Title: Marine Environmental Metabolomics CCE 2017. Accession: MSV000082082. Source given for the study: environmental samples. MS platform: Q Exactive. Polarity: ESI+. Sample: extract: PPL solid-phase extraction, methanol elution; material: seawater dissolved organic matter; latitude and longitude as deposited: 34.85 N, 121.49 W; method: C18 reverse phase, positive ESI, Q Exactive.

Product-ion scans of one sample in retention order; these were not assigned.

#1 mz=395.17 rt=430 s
m/e|I
157.102|21
211.112|18
229.122|25
243.139|20
257.117|25
271.133|26
275.128|21
285.115|21
285.144|18
299.128|22
299.164|22
303.123|23
317.139|27
317.175|19
331.155|20
363.144|30
377.157|24
395.169|100

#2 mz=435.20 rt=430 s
m/e|I
93.070|53
107.086|58
119.086|50
121.101|52
145.102|50
157.102|49
171.117|50
173.096|58
225.128|51
227.107|52
255.138|52
279.138|60
297.148|56
311.164|56
339.160|60
357.171|64
403.131|54
417.193|100

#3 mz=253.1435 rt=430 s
m/e|I
91.054|8
119.086|9
133.102|8
137.060|8
137.096|9
139.076|22
147.117|7
161.096|7
175.112|10
179.071|9
179.107|17
193.086|12
193.122|11
197.081|12
207.138|8
221.118|13
235.133|11
253.144|100

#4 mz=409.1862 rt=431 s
m/e|I
109.065|24
157.101|23
161.097|25
173.097|26
215.107|31
225.128|26
229.123|23
243.139|30
271.133|32
285.149|32
299.128|33
313.143|38
331.154|48
345.171|30
359.149|41
377.162|30
391.176|38
409.188|100

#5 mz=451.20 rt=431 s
m/e|I
83.049|71
95.049|78
119.086|72
147.081|88
161.097|72
173.096|84
201.091|81
211.113|89
239.107|76
253.123|81
255.139|75
313.143|81
327.160|71
355.155|85
373.166|100
387.180|76
433.180|81
447.347|72

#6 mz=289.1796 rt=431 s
m/e|I
85.065|12
135.081|11
163.112|11
171.117|12
175.076|11
185.133|12
187.112|18
189.128|14
201.127|12
205.123|15
213.128|22
219.138|14
229.158|24
231.138|73
243.175|9
247.169|9
271.169|41
289.180|100

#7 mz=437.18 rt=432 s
m/e|I
107.086|15
119.086|12
145.101|12
163.076|11
171.117|11
199.112|12
253.122|13
271.134|13
281.118|12
299.129|12
313.144|13
341.142|13
341.171|13
359.149|15
359.184|12
405.154|14
419.164|15
437.180|100

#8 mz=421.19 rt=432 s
m/e|I
119.086|12
157.102|15
199.112|11
241.123|16
255.138|18
265.122|12
269.120|12
283.133|17
297.148|18
301.144|11
315.159|13
325.144|13
343.154|21
357.170|12
385.163|14
389.158|15
403.172|23
421.185|100

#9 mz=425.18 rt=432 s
m/e|I
159.117|17
171.117|18
173.096|19
203.107|16
227.108|22
241.123|21
245.117|17
269.118|19
273.112|18
287.127|24
315.123|17
319.155|17
329.143|17
333.132|17
347.150|23
375.143|18
393.151|23
425.184|100

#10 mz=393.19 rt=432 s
m/e|I
81.070|28
145.101|32
199.112|33
227.107|41
241.122|32
255.138|32
269.117|29
269.154|39
297.148|43
301.144|38
315.123|28
315.159|61
329.175|38
333.170|33
343.155|37
361.125|32
375.182|64
393.192|100

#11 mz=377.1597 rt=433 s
m/e|I
81.070|30
107.050|15
109.065|19
137.060|41
155.071|13
183.117|12
203.070|20
205.086|14
229.122|12
239.107|11
271.133|12
285.149|11
299.128|14
331.154|20
345.134|12
359.149|45
359.188|18
377.158|100

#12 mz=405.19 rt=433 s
m/e|I
119.086|17
147.081|14
171.117|18
197.132|15
225.129|14
239.143|16
267.138|16
285.149|14
299.165|17
313.144|15
327.160|18
341.176|20
345.174|15
359.186|17
373.125|14
373.170|14
387.183|30
405.192|100

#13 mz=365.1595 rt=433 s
m/e|I
171.117|20
185.097|17
199.112|19
217.122|20
227.107|21
241.123|21
245.117|19
259.133|20
269.118|18
287.128|24
287.164|18
301.143|21
301.180|20
319.155|18
329.174|23
347.149|19
347.187|31
365.158|100

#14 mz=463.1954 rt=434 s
m/e|I
95.049|66
107.086|70
109.065|77
119.086|73
121.102|86
123.081|74
145.102|83
157.102|87
161.097|75
173.097|65
189.092|78
279.138|77
339.159|70
367.155|68
385.165|81
431.171|91
445.179|100
447.349|89

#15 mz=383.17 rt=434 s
m/e|I
119.086|44
161.097|42
175.112|41
185.096|41
199.112|43
203.107|50
213.092|42
227.108|54
231.102|42
231.139|43
245.118|66
259.133|52
273.112|57
287.128|53
305.138|74
333.133|55
351.143|51
383.176|100

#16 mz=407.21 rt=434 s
m/e|I
119.086|59
157.102|62
173.096|62
241.122|80
255.138|63
269.117|80
283.133|63
287.128|61
301.143|63
311.164|74
315.159|59
329.138|78
329.175|67
343.191|65
375.144|69
389.153|74
389.201|68
407.208|100

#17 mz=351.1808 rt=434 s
m/e|I
157.102|39
171.117|42
199.112|36
203.107|39
213.128|39
227.107|36
231.102|39
245.118|37
245.154|48
273.114|36
273.149|47
287.164|52
301.143|37
305.175|45
315.159|36
319.121|39
333.170|62
351.180|100

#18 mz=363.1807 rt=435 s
m/e|I
145.102|22
157.101|20
215.106|20
229.123|21
239.143|19
243.138|23
257.154|26
267.139|21
271.133|21
271.166|19
285.148|30
299.164|29
303.159|24
317.176|25
327.159|23
331.154|22
345.170|52
363.180|100

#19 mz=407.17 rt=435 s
m/e|I
107.086|10
171.117|10
173.096|10
241.123|14
255.138|11
269.118|14
269.152|10
283.133|15
287.129|11
297.112|11
315.159|10
329.139|15
329.175|10
343.191|10
375.144|18
389.153|12
389.204|11
407.169|100

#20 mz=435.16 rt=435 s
m/e|I
95.049|9
107.086|8
133.101|10
135.081|8
159.081|9
169.102|9
195.118|9
215.108|8
225.128|9
297.149|13
311.164|10
339.160|10
357.171|10
385.166|10
399.181|8
403.140|10
417.193|15
435.154|100

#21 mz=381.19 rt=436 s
m/e|I
171.117|38
173.097|39
215.108|41
229.123|40
243.102|39
243.139|50
257.118|43
257.154|41
271.133|36
285.149|48
303.123|47
303.159|60
317.176|46
331.155|38
349.126|55
349.164|39
363.185|46
381.191|100

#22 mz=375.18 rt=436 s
m/e|I
107.086|10
119.086|10
159.117|9
197.133|9
209.134|11
251.143|9
255.139|10
269.154|13
283.133|11
283.169|15
297.148|20
311.164|17
315.159|10
325.143|9
329.175|19
343.156|13
357.170|21
375.180|100

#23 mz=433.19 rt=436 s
m/e|I
93.070|7
95.049|8
95.086|7
107.086|8
119.086|8
145.101|8
157.102|8
161.097|8
171.117|8
199.112|7
281.154|8
309.148|8
327.160|9
369.170|9
373.165|9
401.160|10
415.169|9
433.190|100

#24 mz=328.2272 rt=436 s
m/e|I
133.101|3
134.097|4
184.124|5
191.107|2
195.102|2
199.148|8
200.144|17
205.123|2
214.159|8
215.167|36
217.159|10
233.119|4
251.128|3
265.143|2
279.122|5
293.138|5
311.148|4
328.227|100

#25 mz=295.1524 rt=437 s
m/e|I
119.086|13
133.102|10
157.101|12
161.097|11
175.076|10
175.112|13
189.091|12
189.127|14
203.107|13
217.123|19
221.118|10
231.138|12
235.133|18
245.118|11
249.148|12
263.127|15
277.143|16
295.152|100

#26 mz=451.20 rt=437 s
m/e|I
107.086|70
109.065|68
119.085|92
121.101|71
123.081|71
145.102|67
157.102|67
189.091|74
197.097|68
211.112|70
253.122|72
295.133|100
313.143|74
327.159|77
373.166|85
419.176|81
433.182|83
447.347|94

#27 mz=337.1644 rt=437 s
m/e|I
159.117|24
171.117|31
173.097|24
199.112|22
203.107|23
213.128|25
217.123|27
231.138|31
245.154|25
259.133|39
273.149|34
277.143|23
287.128|24
291.160|26
301.143|23
305.138|24
319.155|47
337.163|100

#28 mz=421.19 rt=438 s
m/e|I
119.086|14
123.081|14
157.102|14
199.113|13
255.139|13
269.153|14
283.133|17
297.148|16
311.128|13
315.159|13
325.144|16
343.155|21
343.192|13
357.170|14
375.183|13
389.160|14
403.172|21
421.185|100

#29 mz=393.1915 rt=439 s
m/e|I
95.049|22
213.128|21
241.122|20
255.138|23
269.118|20
269.154|34
287.128|22
297.149|23
301.143|22
315.122|20
315.159|41
329.175|29
343.155|24
347.186|22
361.125|23
361.167|20
375.181|40
393.191|100

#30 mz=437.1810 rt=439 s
m/e|I
93.070|9
107.086|10
133.102|9
173.097|11
191.108|9
227.107|9
229.123|9
271.134|9
299.128|10
313.144|10
313.182|9
327.130|9
327.154|9
359.150|12
387.141|10
405.154|11
419.217|13
437.181|100
